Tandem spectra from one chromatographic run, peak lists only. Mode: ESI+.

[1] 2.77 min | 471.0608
140.164 <53>,
194.070 <66>,
202.758 <63>,
203.024 <58>,
203.062 <73>,
285.015 <97>,
286.021 <59>,
287.013 <62>,
295.002 <58>,
296.007 <100>,
342.419 <72>,
414.018 <61>,
428.866 <56>,
471.061 <95>

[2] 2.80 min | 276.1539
91.054 <25>,
92.938 <19>,
93.070 <29>,
98.098 <21>,
124.022 <20>,
124.112 <38>,
125.117 <28>,
133.909 <23>,
141.026 <19>,
142.122 <100>,
143.122 <39>,
180.919 <19>,
198.927 <21>,
252.961 <19>

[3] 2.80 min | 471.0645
90.883 <25>,
153.972 <22>,
182.094 <27>,
203.065 <100>,
204.059 <37>,
205.059 <22>,
274.879 <29>,
285.010 <67>,
287.005 <48>,
288.023 <22>,
295.004 <44>,
296.011 <27>,
354.340 <23>,
440.983 <23>

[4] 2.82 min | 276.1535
60.939 <38>,
91.054 <29>,
93.069 <30>,
124.113 <86>,
125.115 <33>,
133.844 <31>,
142.125 <100>,
143.068 <35>,
185.906 <25>,
198.941 <23>,
208.951 <26>,
212.920 <31>,
213.077 <28>,
234.951 <25>

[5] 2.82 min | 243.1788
95.088 <17>,
102.093 <100>,
103.099 <16>,
123.004 <7>,
123.116 <40>,
123.891 <4>,
124.121 <3>,
128.062 <13>,
128.107 <16>,
129.068 <19>,
129.102 <10>,
130.156 <13>,
177.930 <17>,
186.022 <14>

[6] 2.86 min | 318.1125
58.887 <26>,
92.993 <33>,
99.043 <25>,
102.090 <47>,
105.046 <28>,
107.046 <44>,
115.037 <62>,
116.042 <26>,
116.111 <42>,
135.005 <28>,
159.066 <100>,
207.094 <26>,
216.121 <66>,
260.053 <33>

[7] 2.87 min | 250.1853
44.995 <36>,
98.983 <32>,
99.043 <29>,
102.091 <38>,
116.105 <100>,
117.112 <29>,
123.117 <36>,
128.910 <35>,
145.042 <64>,
153.943 <33>,
170.088 <32>,
182.959 <32>,
197.999 <33>,
202.104 <88>

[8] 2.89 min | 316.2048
95.084 <19>,
115.038 <13>,
116.107 <100>,
120.092 <13>,
123.118 <47>,
128.103 <19>,
150.104 <13>,
159.062 <23>,
169.083 <15>,
196.074 <24>,
216.117 <23>,
257.099 <16>,
260.062 <22>,
312.173 <13>

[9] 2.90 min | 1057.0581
136.072 <75>,
348.218 <23>,
561.776 <24>,
580.070 <25>,
582.748 <19>,
606.976 <25>,
681.761 <30>,
682.785 <23>,
796.702 <18>,
851.635 <15>,
943.988 <100>,
944.953 <58>,
944.994 <29>,
977.632 <16>

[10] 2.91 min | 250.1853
93.084 <14>,
94.064 <17>,
101.019 <18>,
102.091 <54>,
104.091 <13>,
116.106 <100>,
123.115 <34>,
124.121 <16>,
128.001 <13>,
138.024 <16>,
142.122 <16>,
156.970 <16>,
163.086 <19>,
170.151 <19>

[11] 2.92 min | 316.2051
95.072 <50>,
107.048 <53>,
116.106 <92>,
119.082 <54>,
123.118 <59>,
128.104 <59>,
145.044 <49>,
161.939 <58>,
205.026 <50>,
208.934 <47>,
214.052 <59>,
217.020 <53>,
230.071 <51>,
262.053 <100>

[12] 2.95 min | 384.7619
102.092 <100>,
103.092 <30>,
123.116 <30>,
128.111 <24>,
147.084 <40>,
163.004 <27>,
193.064 <23>,
202.105 <47>,
203.095 <29>,
295.863 <21>,
296.870 <32>,
297.100 <24>,
302.194 <25>,
345.212 <25>

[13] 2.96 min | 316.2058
59.992 <14>,
89.906 <10>,
101.886 <10>,
102.090 <100>,
107.044 <12>,
108.047 <10>,
119.086 <12>,
123.117 <30>,
126.008 <10>,
135.079 <11>,
197.084 <15>,
215.037 <12>,
217.085 <13>,
272.065 <11>

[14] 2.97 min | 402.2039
52.942 <54>,
110.854 <58>,
141.016 <35>,
145.046 <40>,
147.050 <61>,
202.096 <100>,
228.065 <44>,
228.119 <52>,
240.985 <35>,
263.877 <44>,
285.194 <34>,
287.889 <35>,
313.221 <47>,
318.911 <44>

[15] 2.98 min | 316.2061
80.023 <15>,
91.099 <15>,
95.090 <16>,
102.092 <100>,
115.040 <28>,
123.115 <47>,
128.108 <16>,
129.102 <17>,
142.004 <16>,
154.068 <19>,
195.960 <16>,
196.074 <16>,
210.078 <17>,
243.913 <16>

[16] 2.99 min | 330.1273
73.089 <57>,
140.095 <92>,
152.063 <66>,
153.065 <65>,
165.067 <100>,
181.061 <71>,
191.030 <93>,
211.061 <72>,
227.057 <56>,
252.085 <84>,
255.066 <87>,
262.081 <95>,
266.080 <54>,
298.103 <74>

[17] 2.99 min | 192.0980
71.889 <37>,
91.057 <38>,
98.059 <49>,
108.091 <41>,
115.104 <43>,
121.093 <38>,
149.024 <40>,
149.055 <40>,
150.023 <58>,
150.090 <41>,
150.962 <39>,
163.031 <86>,
164.071 <36>,
192.101 <100>

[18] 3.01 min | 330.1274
91.052 <57>,
147.048 <63>,
153.069 <83>,
181.067 <97>,
191.038 <61>,
199.054 <67>,
209.053 <59>,
223.070 <57>,
229.052 <57>,
235.086 <58>,
239.073 <63>,
252.103 <100>,
262.084 <71>,
281.095 <63>

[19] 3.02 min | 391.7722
58.017 <48>,
95.082 <51>,
102.092 <59>,
116.107 <100>,
142.126 <57>,
149.031 <61>,
152.961 <59>,
165.889 <59>,
184.166 <52>,
296.915 <82>,
316.205 <59>,
325.223 <47>,
329.158 <49>,
385.271 <48>

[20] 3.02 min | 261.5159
101.022 <47>,
102.088 <100>,
103.095 <83>,
116.108 <41>,
123.115 <87>,
145.047 <95>,
146.062 <53>,
152.949 <42>,
170.091 <43>,
202.106 <46>,
216.938 <42>,
217.070 <48>,
226.133 <51>,
234.942 <46>

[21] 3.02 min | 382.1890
107.048 <51>,
117.067 <46>,
120.094 <50>,
123.119 <55>,
136.018 <52>,
147.078 <47>,
148.992 <48>,
151.028 <54>,
162.038 <78>,
175.032 <100>,
191.058 <52>,
221.888 <47>,
266.902 <49>,
296.884 <50>

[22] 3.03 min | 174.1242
91.054 <100>,
92.058 <34>,
92.076 <30>,
127.052 <27>,
134.943 <23>,
135.987 <22>,
172.111 <20>,
174.122 <32>

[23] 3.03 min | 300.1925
102.089 <30>,
114.143 <31>,
124.120 <49>,
142.119 <31>,
143.093 <81>,
145.051 <100>,
159.071 <83>,
162.076 <39>,
170.080 <30>,
202.108 <76>,
216.122 <43>,
229.130 <31>,
245.147 <36>,
260.911 <36>

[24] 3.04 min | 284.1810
101.023 <33>,
102.092 <56>,
103.026 <22>,
115.064 <19>,
116.059 <25>,
123.116 <37>,
127.057 <21>,
143.090 <22>,
145.050 <100>,
146.054 <30>,
187.028 <25>,
202.107 <56>,
207.068 <19>,
227.134 <41>

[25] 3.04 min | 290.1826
88.963 <39>,
102.091 <53>,
123.118 <100>,
124.121 <38>,
145.042 <45>,
152.942 <47>,
160.133 <46>,
181.975 <51>,
185.103 <43>,
198.941 <57>,
202.106 <35>,
227.125 <36>,
228.119 <42>,
238.907 <50>

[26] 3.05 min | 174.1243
45.951 <9>,
66.907 <9>,
70.081 <8>,
91.053 <100>,
92.057 <21>,
98.961 <8>,
100.955 <7>,
114.092 <9>,
129.075 <8>

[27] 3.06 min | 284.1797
100.975 <12>,
123.075 <10>,
123.115 <61>,
126.055 <19>,
140.084 <10>,
143.092 <20>,
144.064 <14>,
145.048 <100>,
146.049 <10>,
162.068 <9>,
201.982 <10>,
202.107 <86>,
203.111 <11>,
228.129 <17>

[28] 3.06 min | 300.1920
99.051 <80>,
102.093 <50>,
103.094 <53>,
116.106 <79>,
123.113 <49>,
124.118 <59>,
126.058 <82>,
143.099 <55>,
145.050 <48>,
146.048 <50>,
159.063 <58>,
169.010 <52>,
202.109 <100>,
216.127 <62>

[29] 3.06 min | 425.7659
102.090 <34>,
109.093 <26>,
143.092 <47>,
145.049 <81>,
184.129 <44>,
202.109 <100>,
203.096 <41>,
228.118 <25>,
243.149 <26>,
245.140 <33>,
284.177 <32>,
285.176 <60>,
309.043 <29>,
367.257 <38>

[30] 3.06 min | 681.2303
171.102 <40>,
201.852 <48>,
212.975 <33>,
213.014 <57>,
214.022 <29>,
231.023 <31>,
342.227 <32>,
346.912 <32>,
352.117 <100>,
353.111 <43>,
356.012 <39>,
398.132 <42>,
470.445 <27>,
547.749 <34>

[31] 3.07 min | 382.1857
115.055 <53>,
119.082 <100>,
146.117 <51>,
148.090 <49>,
150.913 <50>,
151.037 <51>,
165.817 <50>,
191.063 <80>,
202.098 <54>,
203.065 <82>,
214.987 <67>,
243.106 <73>,
297.105 <90>,
298.107 <58>

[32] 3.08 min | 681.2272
44.995 <7>,
72.905 <7>,
97.881 <8>,
129.897 <9>,
211.083 <7>,
213.014 <94>,
214.020 <25>,
231.024 <14>,
243.003 <9>,
352.115 <100>,
352.315 <8>,
353.119 <24>,
356.283 <8>,
513.928 <8>

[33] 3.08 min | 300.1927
80.006 <19>,
96.090 <22>,
99.045 <100>,
101.024 <32>,
102.090 <97>,
123.115 <44>,
137.134 <21>,
145.048 <47>,
149.150 <19>,
159.079 <21>,
202.069 <21>,
202.106 <61>,
216.129 <43>,
228.119 <19>

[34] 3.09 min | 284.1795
72.966 <16>,
96.088 <15>,
99.044 <27>,
102.095 <19>,
110.936 <17>,
111.047 <15>,
123.116 <33>,
143.094 <39>,
145.049 <72>,
147.971 <17>,
164.923 <18>,
202.109 <100>,
203.113 <18>,
221.930 <17>

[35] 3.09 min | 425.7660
123.116 <29>,
143.094 <23>,
166.163 <24>,
174.930 <20>,
184.134 <41>,
202.104 <100>,
204.109 <22>,
284.181 <31>,
285.174 <26>,
324.225 <21>,
327.232 <19>,
334.928 <29>,
384.732 <23>,
405.108 <19>

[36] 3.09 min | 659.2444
69.933 <5>,
140.107 <5>,
239.005 <4>,
251.065 <8>,
262.985 <4>,
268.092 <6>,
270.082 <6>,
270.107 <6>,
280.098 <8>,
280.754 <5>,
298.106 <19>,
329.887 <5>,
330.132 <100>,
331.135 <29>

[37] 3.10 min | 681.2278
108.112 <10>,
142.049 <8>,
158.966 <7>,
162.844 <7>,
180.047 <8>,
213.015 <100>,
214.019 <20>,
231.025 <8>,
252.104 <8>,
320.089 <8>,
352.115 <76>,
353.122 <29>,
430.521 <8>,
585.885 <7>

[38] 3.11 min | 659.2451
133.150 <7>,
140.106 <13>,
149.029 <7>,
191.033 <10>,
210.063 <7>,
225.093 <7>,
239.072 <9>,
242.855 <10>,
269.082 <10>,
280.091 <14>,
298.103 <14>,
327.243 <7>,
330.132 <100>,
332.140 <7>

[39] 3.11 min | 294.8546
78.008 <30>,
115.036 <48>,
123.112 <54>,
125.115 <32>,
143.092 <35>,
145.049 <100>,
154.009 <31>,
159.070 <30>,
165.113 <32>,
187.104 <42>,
202.104 <28>,
203.112 <38>,
216.127 <41>,
264.074 <36>

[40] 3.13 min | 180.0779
104.993 <18>,
108.964 <33>,
113.144 <36>,
116.937 <38>,
150.041 <28>,
152.064 <24>,
153.070 <28>,
159.014 <28>,
159.967 <32>,
167.897 <21>,
178.060 <42>,
180.081 <100>

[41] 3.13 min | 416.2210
55.004 <24>,
99.044 <44>,
100.046 <29>,
110.095 <28>,
115.038 <36>,
116.108 <25>,
145.051 <24>,
151.831 <24>,
202.104 <42>,
216.122 <100>,
220.867 <25>,
242.120 <24>,
247.144 <28>,
341.248 <27>

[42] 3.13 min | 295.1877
91.057 <42>,
99.040 <47>,
102.090 <100>,
103.102 <50>,
123.116 <77>,
143.097 <41>,
145.051 <100>,
194.133 <43>,
197.095 <43>,
202.106 <91>,
203.081 <39>,
216.123 <72>,
227.135 <58>,
247.154 <42>

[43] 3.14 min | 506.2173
91.061 <30>,
135.111 <40>,
174.127 <100>,
175.129 <37>,
196.782 <28>,
236.063 <31>,
253.075 <29>,
268.100 <28>,
269.103 <26>,
270.923 <24>,
285.056 <29>,
313.084 <28>,
315.094 <39>,
390.056 <36>

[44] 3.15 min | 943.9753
107.961 <35>,
209.046 <29>,
236.853 <26>,
387.395 <25>,
445.840 <27>,
446.416 <30>,
458.158 <31>,
496.930 <30>,
608.894 <25>,
728.223 <31>,
728.733 <26>,
793.015 <29>,
793.335 <48>,
943.981 <100>

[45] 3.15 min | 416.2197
48.956 <12>,
54.971 <12>,
63.958 <14>,
101.027 <13>,
102.095 <13>,
105.068 <15>,
123.115 <24>,
159.066 <79>,
202.106 <24>,
216.122 <100>,
217.126 <28>,
217.933 <15>,
242.137 <19>,
359.883 <15>

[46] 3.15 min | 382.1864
119.078 <41>,
145.053 <43>,
147.081 <100>,
151.033 <68>,
163.027 <64>,
175.030 <79>,
178.047 <43>,
189.045 <66>,
191.056 <71>,
202.104 <50>,
203.064 <75>,
224.115 <49>,
269.082 <43>,
297.106 <42>

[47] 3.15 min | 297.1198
95.088 <38>,
99.041 <36>,
102.092 <96>,
103.095 <40>,
115.034 <35>,
115.066 <43>,
118.085 <43>,
123.112 <55>,
128.113 <35>,
143.090 <42>,
145.049 <100>,
202.103 <77>,
228.131 <39>,
246.138 <44>

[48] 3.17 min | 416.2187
99.045 <14>,
103.016 <15>,
115.040 <22>,
120.879 <14>,
123.114 <21>,
145.049 <64>,
159.067 <67>,
184.103 <13>,
198.938 <13>,
202.106 <100>,
215.128 <13>,
216.120 <40>,
259.890 <14>,
285.190 <21>

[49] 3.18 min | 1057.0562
79.910 <30>,
128.109 <29>,
136.072 <45>,
137.074 <31>,
189.056 <31>,
232.885 <27>,
528.872 <23>,
538.398 <25>,
540.446 <27>,
806.327 <28>,
917.823 <27>,
943.990 <100>,
944.992 <40>,
1025.998 <28>

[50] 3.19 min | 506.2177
91.052 <62>,
171.871 <36>,
174.124 <100>,
194.153 <30>,
208.190 <37>,
211.022 <29>,
241.076 <48>,
254.067 <30>,
271.110 <28>,
301.114 <28>,
315.103 <49>,
448.007 <33>,
474.958 <28>,
503.469 <33>

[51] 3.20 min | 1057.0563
136.070 <35>,
218.004 <44>,
605.815 <36>,
715.869 <31>,
730.724 <24>,
790.910 <24>,
792.075 <28>,
805.011 <31>,
830.704 <25>,
856.708 <32>,
875.581 <26>,
943.991 <100>,
944.972 <28>,
946.022 <35>

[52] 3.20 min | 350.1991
96.082 <22>,
99.047 <38>,
107.051 <27>,
115.038 <23>,
123.118 <85>,
143.094 <88>,
145.049 <35>,
147.078 <33>,
158.081 <22>,
159.067 <22>,
202.107 <100>,
216.125 <46>,
217.138 <24>,
245.156 <20>

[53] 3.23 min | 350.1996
100.988 <23>,
143.095 <25>,
145.048 <49>,
146.054 <27>,
184.092 <19>,
191.932 <22>,
192.134 <19>,
202.105 <100>,
216.121 <44>,
227.137 <20>,
239.088 <24>,
240.099 <19>,
245.146 <32>,
246.125 <19>

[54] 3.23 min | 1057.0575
131.004 <24>,
136.073 <30>,
137.078 <20>,
354.951 <30>,
443.850 <27>,
516.246 <31>,
534.876 <28>,
662.837 <33>,
730.857 <22>,
778.998 <25>,
943.985 <100>,
944.957 <23>,
945.009 <34>,
945.988 <23>

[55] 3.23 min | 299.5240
80.981 <34>,
95.086 <35>,
99.042 <68>,
112.153 <43>,
116.105 <81>,
123.117 <97>,
142.130 <34>,
143.093 <38>,
145.048 <100>,
159.017 <36>,
177.069 <35>,
202.105 <55>,
226.265 <34>,
227.062 <35>

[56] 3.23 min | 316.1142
105.044 <100>,
106.066 <56>,
107.048 <48>,
109.061 <60>,
116.057 <52>,
120.086 <51>,
140.917 <51>,
141.021 <51>,
182.827 <47>,
188.020 <49>,
209.991 <54>,
213.054 <47>,
240.083 <51>,
277.917 <49>

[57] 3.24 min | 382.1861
91.048 <34>,
123.132 <37>,
147.079 <56>,
156.101 <33>,
162.987 <32>,
175.030 <41>,
190.064 <30>,
191.061 <72>,
203.062 <34>,
205.082 <30>,
215.052 <33>,
228.074 <39>,
297.107 <100>,
298.108 <39>

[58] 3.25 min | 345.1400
117.071 <41>,
123.120 <100>,
145.051 <43>,
167.090 <43>,
168.945 <71>,
179.871 <51>,
185.160 <49>,
202.098 <54>,
202.800 <40>,
227.155 <41>,
257.042 <43>,
262.070 <47>,
270.082 <43>,
341.226 <41>

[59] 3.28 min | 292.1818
95.088 <34>,
99.053 <40>,
115.045 <36>,
115.087 <42>,
123.114 <38>,
128.102 <36>,
137.071 <29>,
145.018 <36>,
145.052 <100>,
188.064 <41>,
202.110 <87>,
216.127 <42>,
234.955 <31>,
245.991 <35>

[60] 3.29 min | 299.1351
88.046 <49>,
91.053 <42>,
103.109 <46>,
103.984 <42>,
108.078 <74>,
111.084 <42>,
115.037 <46>,
116.107 <50>,
123.114 <90>,
126.088 <100>,
126.110 <43>,
143.092 <85>,
165.018 <43>,
242.105 <51>

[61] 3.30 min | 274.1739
102.091 <32>,
106.064 <23>,
125.839 <23>,
131.091 <28>,
146.086 <23>,
149.050 <33>,
168.920 <28>,
171.105 <28>,
184.112 <30>,
185.120 <100>,
186.122 <24>,
198.926 <32>,
200.109 <30>,
274.176 <38>

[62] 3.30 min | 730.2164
158.966 <45>,
185.057 <47>,
236.045 <44>,
254.070 <57>,
305.056 <53>,
408.887 <57>,
433.118 <45>,
446.180 <45>,
453.197 <52>,
496.169 <62>,
545.130 <43>,
554.754 <46>,
712.231 <44>,
730.221 <100>

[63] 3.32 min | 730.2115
122.852 <50>,
147.043 <49>,
387.061 <77>,
393.089 <100>,
394.087 <59>,
405.077 <64>,
406.082 <89>,
423.092 <69>,
452.180 <56>,
452.207 <87>,
463.875 <47>,
496.185 <81>,
497.207 <51>,
511.074 <53>

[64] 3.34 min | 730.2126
245.041 <48>,
255.083 <64>,
265.091 <35>,
306.067 <74>,
365.101 <35>,
377.039 <44>,
377.087 <55>,
393.090 <47>,
405.071 <66>,
419.104 <49>,
422.988 <46>,
454.212 <34>,
496.189 <100>,
701.794 <36>

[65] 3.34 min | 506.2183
109.107 <28>,
174.125 <80>,
188.023 <28>,
211.091 <23>,
227.077 <24>,
240.913 <25>,
243.084 <23>,
255.076 <24>,
258.076 <26>,
283.074 <28>,
308.151 <26>,
315.094 <100>,
443.082 <24>,
443.141 <24>

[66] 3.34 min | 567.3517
123.110 <34>,
135.030 <33>,
166.160 <52>,
169.093 <58>,
202.104 <58>,
227.152 <32>,
241.142 <32>,
245.152 <62>,
266.980 <35>,
284.188 <100>,
285.181 <95>,
311.196 <45>,
368.421 <32>,
567.353 <70>

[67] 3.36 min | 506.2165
65.040 <27>,
135.026 <31>,
174.128 <100>,
175.134 <46>,
178.978 <30>,
189.933 <29>,
192.142 <35>,
210.086 <31>,
216.101 <27>,
252.872 <29>,
254.085 <27>,
269.109 <31>,
297.093 <28>,
315.098 <79>

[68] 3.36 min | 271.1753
118.976 <39>,
121.027 <36>,
167.049 <42>,
171.110 <44>,
180.954 <39>,
182.097 <47>,
183.107 <38>,
184.107 <70>,
185.119 <100>,
196.116 <39>,
198.126 <55>,
199.127 <56>,
236.133 <37>,
254.155 <48>

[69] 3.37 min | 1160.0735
125.012 <7>,
132.835 <7>,
185.000 <11>,
185.111 <9>,
235.183 <6>,
238.990 <7>,
239.088 <100>,
240.091 <33>,
241.070 <10>,
242.079 <6>,
651.249 <7>,
666.577 <7>,
989.616 <8>,
1016.608 <6>

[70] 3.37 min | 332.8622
102.088 <53>,
115.062 <34>,
123.118 <92>,
126.069 <35>,
140.140 <52>,
143.096 <75>,
145.053 <36>,
160.069 <36>,
166.158 <35>,
202.105 <100>,
204.120 <40>,
216.128 <100>,
261.065 <38>,
292.905 <36>

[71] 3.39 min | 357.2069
93.055 <22>,
115.038 <37>,
123.119 <25>,
143.093 <91>,
145.047 <31>,
159.061 <32>,
196.130 <20>,
202.108 <82>,
216.124 <100>,
217.130 <20>,
227.138 <25>,
228.112 <22>,
242.145 <31>,
324.216 <41>

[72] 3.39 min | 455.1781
201.897 <34>,
212.032 <35>,
228.002 <34>,
239.091 <100>,
240.089 <50>,
297.093 <39>,
298.133 <46>,
298.202 <45>,
312.003 <54>,
332.975 <40>,
338.998 <43>,
345.120 <44>,
352.099 <30>,
453.335 <39>

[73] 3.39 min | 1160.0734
56.890 <7>,
97.986 <8>,
129.113 <11>,
150.060 <11>,
239.088 <100>,
240.094 <16>,
241.073 <21>,
241.120 <7>,
298.195 <8>,
409.257 <8>,
616.115 <7>,
840.432 <9>,
995.812 <9>,
1039.673 <8>

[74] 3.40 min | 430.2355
99.042 <30>,
100.042 <27>,
103.951 <24>,
115.036 <27>,
126.025 <25>,
128.109 <36>,
158.924 <25>,
159.087 <27>,
216.004 <27>,
216.126 <100>,
217.129 <39>,
240.876 <26>,
242.132 <25>,
393.826 <29>

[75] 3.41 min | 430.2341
76.097 <8>,
99.044 <18>,
102.091 <21>,
109.099 <8>,
115.038 <33>,
123.117 <20>,
124.118 <8>,
159.063 <85>,
165.809 <8>,
176.094 <8>,
216.123 <100>,
217.128 <24>,
218.118 <13>,
242.132 <12>

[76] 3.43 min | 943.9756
174.049 <34>,
299.200 <26>,
441.103 <36>,
451.463 <54>,
470.846 <27>,
555.870 <29>,
624.921 <36>,
630.776 <31>,
641.998 <38>,
674.995 <32>,
677.049 <27>,
682.722 <28>,
726.596 <31>,
943.966 <100>

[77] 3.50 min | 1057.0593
64.931 <31>,
136.070 <100>,
288.927 <31>,
518.233 <33>,
588.697 <33>,
668.191 <38>,
760.702 <32>,
761.619 <42>,
826.669 <37>,
858.607 <35>,
918.655 <37>,
944.005 <83>,
944.983 <51>,
945.023 <63>

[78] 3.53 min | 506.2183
103.054 <15>,
123.121 <14>,
174.128 <72>,
175.127 <33>,
192.138 <25>,
254.087 <13>,
268.099 <23>,
270.115 <19>,
283.069 <19>,
298.101 <14>,
301.093 <24>,
315.097 <100>,
316.098 <49>,
332.093 <17>

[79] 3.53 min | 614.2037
162.001 <70>,
204.016 <41>,
219.053 <45>,
246.041 <46>,
250.020 <41>,
263.085 <41>,
289.064 <53>,
290.068 <44>,
307.070 <100>,
308.070 <73>,
353.090 <48>,
433.101 <41>,
453.207 <44>,
529.126 <59>

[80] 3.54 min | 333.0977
91.056 <80>,
98.057 <42>,
99.088 <43>,
113.087 <42>,
123.099 <48>,
125.097 <44>,
126.045 <43>,
126.091 <100>,
127.094 <48>,
139.021 <43>,
144.061 <71>,
146.055 <77>,
148.073 <48>,
280.087 <43>

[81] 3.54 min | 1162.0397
134.996 <32>,
158.964 <34>,
181.046 <50>,
182.059 <41>,
238.015 <34>,
239.086 <30>,
240.096 <28>,
241.067 <100>,
468.362 <27>,
696.521 <37>,
725.288 <28>,
943.941 <26>,
961.492 <32>,
967.631 <28>

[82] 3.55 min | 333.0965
91.054 <52>,
98.063 <33>,
108.079 <38>,
117.891 <29>,
118.025 <26>,
123.092 <34>,
123.126 <27>,
126.090 <100>,
141.026 <28>,
144.055 <82>,
146.057 <43>,
155.015 <46>,
159.070 <45>,
331.211 <43>

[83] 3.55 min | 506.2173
91.053 <14>,
174.128 <56>,
183.102 <11>,
242.991 <9>,
256.094 <10>,
268.096 <13>,
269.134 <9>,
270.105 <15>,
283.065 <10>,
301.105 <11>,
302.097 <23>,
315.094 <100>,
316.098 <20>,
317.090 <16>

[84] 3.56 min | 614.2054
121.078 <61>,
135.005 <59>,
162.005 <72>,
204.012 <65>,
248.075 <62>,
259.040 <73>,
305.026 <92>,
306.066 <61>,
307.070 <100>,
325.722 <70>,
360.038 <61>,
377.083 <61>,
391.153 <68>,
499.209 <68>

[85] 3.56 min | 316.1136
107.050 <54>,
120.081 <59>,
126.058 <100>,
128.003 <49>,
135.081 <52>,
154.064 <53>,
163.109 <52>,
185.117 <49>,
217.053 <48>,
231.060 <47>,
236.770 <61>,
260.056 <76>,
262.058 <61>,
316.114 <49>

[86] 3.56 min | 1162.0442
205.083 <24>,
238.138 <18>,
239.081 <47>,
239.104 <19>,
241.066 <100>,
255.077 <25>,
298.202 <28>,
556.391 <21>,
694.752 <30>,
770.301 <20>,
867.026 <20>,
945.917 <20>,
962.141 <20>,
1037.179 <21>

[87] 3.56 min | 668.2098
159.067 <87>,
191.034 <75>,
249.198 <75>,
277.147 <71>,
291.201 <71>,
323.219 <71>,
325.072 <86>,
339.090 <95>,
343.056 <100>,
362.096 <98>,
387.050 <93>,
430.925 <73>,
512.197 <80>,
520.111 <77>

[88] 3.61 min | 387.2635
93.095 <24>,
119.084 <28>,
120.890 <24>,
168.080 <23>,
178.114 <100>,
187.063 <29>,
193.064 <23>,
205.132 <76>,
206.064 <22>,
206.136 <44>,
216.107 <26>,
242.036 <22>,
339.141 <25>,
348.270 <31>

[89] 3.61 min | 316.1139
81.904 <58>,
107.087 <45>,
134.093 <41>,
141.023 <40>,
145.060 <49>,
156.024 <45>,
184.135 <51>,
188.099 <43>,
197.085 <97>,
231.041 <40>,
258.058 <40>,
260.058 <100>,
262.054 <38>,
286.085 <45>

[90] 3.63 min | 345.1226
94.963 <34>,
101.950 <40>,
108.080 <30>,
109.089 <50>,
125.104 <35>,
126.093 <100>,
166.018 <36>,
171.089 <28>,
179.057 <67>,
206.044 <34>,
235.122 <30>,
254.066 <39>,
267.156 <36>,
325.251 <37>

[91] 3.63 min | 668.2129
139.061 <41>,
199.078 <47>,
236.054 <51>,
291.153 <42>,
317.047 <39>,
322.080 <44>,
343.069 <47>,
361.079 <73>,
395.141 <55>,
427.180 <46>,
447.153 <63>,
501.106 <52>,
519.112 <100>,
520.126 <47>

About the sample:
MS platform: maXis
Run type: standard
Dose: 10 µM
Extract: methanol
Study: NIH Pharmacologically Active Library
Repository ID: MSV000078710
